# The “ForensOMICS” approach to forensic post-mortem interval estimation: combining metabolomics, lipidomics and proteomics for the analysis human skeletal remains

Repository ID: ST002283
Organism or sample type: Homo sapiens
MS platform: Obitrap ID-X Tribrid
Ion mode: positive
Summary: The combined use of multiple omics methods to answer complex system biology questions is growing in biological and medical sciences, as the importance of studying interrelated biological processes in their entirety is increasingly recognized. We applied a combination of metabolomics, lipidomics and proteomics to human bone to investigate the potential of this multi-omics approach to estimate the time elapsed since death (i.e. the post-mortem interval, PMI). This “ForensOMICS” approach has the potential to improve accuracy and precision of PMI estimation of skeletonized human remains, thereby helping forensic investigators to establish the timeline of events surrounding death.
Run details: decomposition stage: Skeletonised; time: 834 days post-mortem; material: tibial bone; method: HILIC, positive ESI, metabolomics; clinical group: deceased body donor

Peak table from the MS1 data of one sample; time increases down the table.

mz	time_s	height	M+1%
753.9710	502	9.1e4	-
948.7172	502	9.1e4	52
534.0516	502	9.0e4	-
797.4949	502	9.0e4	60
437.2350	502	8.8e4	-
611.0512	502	8.8e4	-
345.2130	502	8.7e4	-
349.1829	502	8.7e4	-
305.1569	502	8.6e4	-
422.3832	502	7.9e4	-
557.9136	502	7.9e4	-
548.3914	502	7.7e4	-
607.4564	502	7.7e4	-
143.6131	502	7.6e4	-
902.1233	502	7.6e4	-
481.2617	502	7.5e4	-
567.0248	502	7.3e4	90
508.3251	502	7.2e4	90
775.4828	502	7.0e4	109
552.3509	502	7.0e4	100
540.3239	502	7.0e4	-
684.5613	502	6.9e4	-
799.5553	502	6.8e4	-
593.3251	502	6.8e4	-
627.3080	502	6.8e4	-
535.2497	502	6.7e4	-
453.2090	502	6.7e4	-
788.6079	502	6.5e4	-
581.7028	502	6.4e4	-
816.6391	502	6.4e4	-
841.5223	502	6.3e4	-
577.7441	502	6.3e4	94
424.3624	502	6.2e4	-
478.9741	502	6.1e4	-
607.0944	502	5.9e4	154
240.1799	502	5.7e4	-
920.6867	502	5.7e4	-
526.4307	502	5.7e4	-
695.3455	502	5.6e4	-
784.4895	502	5.6e4	-
570.4564	502	5.6e4	-
489.3132	502	5.4e4	-
585.4433	502	5.4e4	-
354.2845	502	5.4e4	-
879.6115	502	5.3e4	149
409.1829	502	5.1e4	-
539.0485	502	5.1e4	97
708.5109	502	5.0e4	-
480.4254	502	5.0e4	-
508.4559	502	5.0e4	-
820.0108	502	4.9e4	-
370.2444	502	4.8e4	-
438.3783	502	4.8e4	-
555.3524	502	4.8e4	-
528.3243	502	4.7e4	-
106.0859	502	4.7e4	-
491.8741	502	4.7e4	-
753.4701	502	4.7e4	-
680.4796	502	4.6e4	-
843.5788	502	4.5e4	-
427.2655	502	4.5e4	-
355.8344	502	4.5e4	-
552.4824	502	4.3e4	-
420.4039	502	4.2e4	-
728.5868	502	4.2e4	-
143.6155	502	1.1e5	-
144.5903	502	1.0e5	-
301.1863	502	6.1e4	-
144.5933	502	4.6e4	-
140.0676	505	3.0e5	-
216.1449	505	1.1e5	-
118.0721	505	7.1e4	-
173.4614	505	8.7e4	-
261.1800	505	5.6e4	-
463.1905	506	1.1e5	-
293.1575	506	7.1e4	-
441.2086	506	2.7e5	24
176.1388	506	2.5e5	-
271.1757	506	1.7e5	-
156.0416	506	9.3e4	-
118.4506	506	6.7e4	-
712.0049	506	6.6e4	-
228.2679	506	5.7e4	-
117.7229	506	4.5e4	-
333.2236	506	4.5e4	-
117.7250	507	1.6e5	-
704.0078	507	1.6e5	-
118.4483	507	1.5e5	-
226.1543	507	1.5e5	-
130.0858	507	1.1e5	-
173.4588	507	8.0e4	-
372.2352	507	6.9e4	-
557.9137	507	6.4e4	100
563.4022	507	4.7e4	-
523.3345	508	5.4e4	-
200.1136	509	2.3e5	-
354.2131	509	1.4e5	22
446.2393	509	1.1e5	19
493.6493	509	4.7e4	68
880.1117	509	4.6e4	-
330.2127	509	4.6e4	-
386.2147	510	5.7e4	-
578.0773	510	5.3e4	-
471.2916	510	4.9e4	-
337.1862	511	1.3e5	18
370.1719	511	5.6e4	-
596.3029	511	4.8e4	56
427.2657	511	4.4e4	-
200.1388	512	2.1e5	9
836.0852	512	6.2e4	-
512.2457	512	5.8e4	30
129.1018	512	5.3e4	-
857.5973	512	4.8e4	-
756.0309	512	4.8e4	-
567.3606	512	4.2e4	-
244.1649	512	1.0e5	-
413.2504	512	6.3e4	-
173.4599	513	8.8e4	-
412.2550	513	1.1e5	-
609.2975	513	9.2e4	24
454.2654	513	5.4e4	-
538.2610	514	9.6e4	31
313.1975	515	6.2e4	-
132.0764	516	5.2e4	-
583.2825	516	4.4e4	-
315.2019	516	5.0e4	-
285.1914	517	7.1e4	-
130.0859	517	5.3e4	-
313.1862	517	1.1e5	-
215.1384	517	4.4e4	-
301.1862	517	4.3e4	-
126.0546	518	2.3e5	-
342.2129	518	1.9e5	15
364.1952	518	9.4e4	-
287.1818	518	6.7e4	-
537.2653	518	6.1e4	-
341.2177	518	5.0e4	-
510.3023	518	4.9e4	-
441.2086	518	4.7e4	-
187.1436	518	4.4e4	-
125.9859	519	1.3e5	-
668.4810	519	4.6e4	-
189.1228	519	9.0e4	-
271.1756	520	8.2e4	-
144.1015	521	9.1e4	-
385.1714	521	4.7e4	-
241.1540	522	2.1e5	-
117.1019	522	1.1e5	-
100.0753	522	8.0e4	-
159.1124	522	6.2e4	-
216.1337	522	4.6e4	-
115.0862	523	6.2e4	-
126.0546	523	2.3e5	-
113.1070	524	7.5e4	-
320.1708	524	7.2e4	-
328.1969	524	1.3e5	11
350.1793	524	7.0e4	-
383.2286	525	7.3e4	-
257.1350	525	5.6e4	-
188.1389	525	5.6e4	-
228.1449	525	5.2e4	-
538.2607	525	5.1e4	41
372.2589	525	6.9e4	-
470.2716	525	4.4e4	-
442.2766	526	4.7e4	-
138.0546	526	7.5e4	-
356.2286	526	7.4e4	-
384.2349	526	6.1e4	-
425.2504	527	1.1e5	22
400.1822	527	6.7e4	39
257.1602	528	2.0e5	11
175.1185	528	1.3e5	-
447.2321	528	1.0e5	28
313.1975	528	9.5e4	15
526.3080	528	4.4e4	-
242.1605	528	6.3e4	-
126.0546	530	1.9e5	-
313.1862	530	5.3e4	-
316.1971	530	5.1e4	-
242.1492	531	2.5e5	10
228.1449	531	2.1e5	7
259.1758	531	6.1e4	-
496.2868	531	4.7e4	-
173.4597	532	8.3e4	-
577.7426	532	4.7e4	-
399.2346	532	4.5e4	-
223.1071	532	6.7e4	-
384.2238	532	5.0e4	-
429.2560	532	5.0e4	-
272.1597	533	1.9e5	14
279.1420	533	1.6e5	14
358.2192	533	1.0e5	-
157.0967	533	1.0e5	-
288.9212	533	9.4e4	-
172.1076	533	6.3e4	-
220.9339	533	6.0e4	-
216.9221	534	1.0e5	-
281.9037	534	1.4e5	-
417.8790	534	1.2e5	-
420.8845	534	8.8e4	-
349.8914	534	8.6e4	-
488.8715	534	7.3e4	-
267.1423	534	6.8e4	-
352.8969	534	5.4e4	-
621.8401	535	7.7e4	-
556.8583	535	6.7e4	-
760.8200	535	5.2e4	-
692.8328	535	5.1e4	-
689.8271	536	5.0e4	-
825.8011	536	4.9e4	-
214.1293	537	1.5e5	-
212.1136	537	1.1e5	-
160.0963	537	8.8e4	-
200.1501	537	8.1e4	-
170.0919	537	5.4e4	-
131.0811	537	2.9e5	-
477.2423	537	2.0e5	19
226.1657	537	1.9e5	-
167.0786	537	1.6e5	-
489.2423	537	1.3e5	-
435.2319	537	1.3e5	14
324.1634	537	1.3e5	-
349.1828	537	1.2e5	-
217.1043	537	1.2e5	-
376.1953	537	1.1e5	-
447.2320	537	1.1e5	-
261.1301	537	1.1e5	-
173.4606	537	1.0e5	-
305.1564	537	1.0e5	-
393.2093	537	1.0e5	-
489.2061	537	9.9e4	-
205.0690	537	9.3e4	-
481.2610	537	9.3e4	20
370.2194	537	7.6e4	-
173.0780	537	7.4e4	-
260.1710	537	6.3e4	-
683.9698	537	6.1e4	-
465.2436	537	6.1e4	-
359.2395	537	5.9e4	-
569.3129	537	5.7e4	-
212.1000	537	5.7e4	-
217.1419	537	5.6e4	-
737.3571	537	5.6e4	-
289.1263	537	5.2e4	-
335.1695	537	5.1e4	-
420.1848	537	5.0e4	-
485.2823	537	4.8e4	-
449.2112	537	4.7e4	-
613.3387	537	4.6e4	-
354.2129	537	4.4e4	-
140.0678	537	4.3e4	-
736.8556	538	2.4e5	-
975.3125	538	1.5e5	111
907.3248	538	1.4e5	113
941.3188	538	1.4e5	61
839.3376	538	1.3e5	157
518.2687	538	1.3e5	26
771.3505	538	8.6e4	-
364.1950	538	5.9e4	-
703.3636	538	4.3e4	-
357.1530	538	1.4e5	19
873.3311	538	1.3e5	57
805.3445	538	1.1e5	53
396.2351	538	7.4e4	-
525.2865	538	5.6e4	-
384.1989	538	4.4e4	-
253.1265	539	1.9e5	11
161.1028	539	8.8e4	-
265.1264	540	1.1e5	-
188.1389	540	7.2e4	-
272.1710	540	6.6e4	-
901.8089	541	5.0e4	-
867.8147	541	4.3e4	-
313.1975	541	2.3e5	14
757.8145	541	5.9e4	-
553.8529	542	1.1e5	-
420.8845	542	9.1e4	-
608.8754	542	8.8e4	-
624.8456	542	7.8e4	-
328.1968	542	6.5e4	-
343.1970	542	5.8e4	-
424.8963	542	5.3e4	-
485.8659	542	4.6e4	-
492.8831	542	4.3e4	-
160.0963	542	8.7e4	-
440.2496	542	8.1e4	-
272.1597	543	7.6e4	-
269.1713	543	6.0e4	-
399.2346	543	4.9e4	-
340.1972	543	4.6e4	-
126.0545	544	1.9e5	-
287.1817	544	1.1e5	-
299.2182	544	8.2e4	-
441.2083	544	6.5e4	-
541.3078	544	4.5e4	-
463.1904	544	4.3e4	-
257.1600	545	5.1e4	-
333.1524	545	4.8e4	-
363.1996	545	4.4e4	-
301.1861	546	1.5e5	14
429.2446	546	5.0e4	-
133.1331	546	1.8e5	7
323.1680	546	1.5e5	11
414.2338	546	7.8e4	-
245.1349	547	4.9e4	-
145.0967	549	2.7e5	-
160.0340	549	1.2e5	-
492.2533	549	1.0e5	17
451.2268	549	9.4e4	-
518.2684	549	9.4e4	-
384.2237	549	8.3e4	-
421.2164	549	7.5e4	-
420.2211	549	6.2e4	-
203.1264	549	6.1e4	-
336.1633	549	5.9e4	-
324.1631	549	5.9e4	-
364.1950	549	5.7e4	-
491.2580	549	5.7e4	-
756.0302	549	5.5e4	-
371.2278	549	5.4e4	-
361.1533	549	4.9e4	-
185.1027	549	4.9e4	-
224.1111	549	4.9e4	-
350.9617	549	4.9e4	-
435.2319	549	4.7e4	-
239.1107	549	4.5e4	-
288.2021	549	4.5e4	-
455.2606	549	4.3e4	-
162.1120	549	2.9e5	8
200.1388	549	6.8e4	-
350.1795	549	6.1e4	-
296.0084	549	5.3e4	-
470.2712	549	4.9e4	-
392.1901	550	1.5e5	14
293.1576	550	5.7e4	-
370.2081	550	1.1e5	-
182.0895	550	1.0e5	-
271.1756	550	9.3e4	-
380.1901	550	9.1e4	-
142.0971	550	5.2e4	-
426.1977	552	2.1e5	17
448.1795	552	1.4e5	16
504.2531	552	9.3e4	-
398.2391	552	7.8e4	-
814.0721	552	7.2e4	-
313.1861	552	5.7e4	-
281.1000	552	5.2e4	-
398.2873	552	4.8e4	-
712.3971	552	4.6e4	-
400.1821	552	4.4e4	-
126.0545	553	2.6e5	-
369.2129	553	1.2e5	-
130.0858	553	1.2e5	-
343.1969	553	1.1e5	22
257.1713	553	8.5e4	-
173.4594	553	8.2e4	-
143.0810	553	6.7e4	-
188.1387	553	6.5e4	-
335.1686	553	6.0e4	-
195.0871	553	4.7e4	-
184.9850	554	8.1e4	-
372.2236	554	6.1e4	-
139.9874	554	4.8e4	-
161.1028	554	4.6e4	-
400.2185	555	7.8e4	-
302.1813	555	4.5e4	-
324.1634	556	9.6e4	-
410.2393	556	6.0e4	-
432.2209	556	5.5e4	-
325.9662	556	5.1e4	-
242.1492	556	2.4e5	14
314.1813	556	8.7e4	-
433.2161	557	1.2e5	21
264.1310	557	6.5e4	-
411.2346	558	9.6e4	16
421.2166	558	7.4e4	-
555.3233	558	6.6e4	-
370.2192	558	6.6e4	-
378.1535	558	4.8e4	-
117.1382	558	2.2e5	-
196.1052	560	6.3e4	-
813.5708	560	7.9e4	-
385.2195	560	7.4e4	-
329.1924	560	6.9e4	-
652.3763	560	6.4e4	-
441.2451	560	5.4e4	-
731.4565	560	5.1e4	-
523.2497	560	5.0e4	-
167.1538	560	4.6e4	-
287.1707	560	4.3e4	-
497.2711	561	1.6e5	-
173.4588	561	7.6e4	-
126.0546	562	2.5e5	-
213.1228	562	1.7e5	-
245.1490	562	1.1e5	-
244.1107	562	6.6e4	-
169.1694	562	4.4e4	-
498.2755	563	6.0e4	-
524.2930	563	5.5e4	-
129.1019	563	4.6e4	-
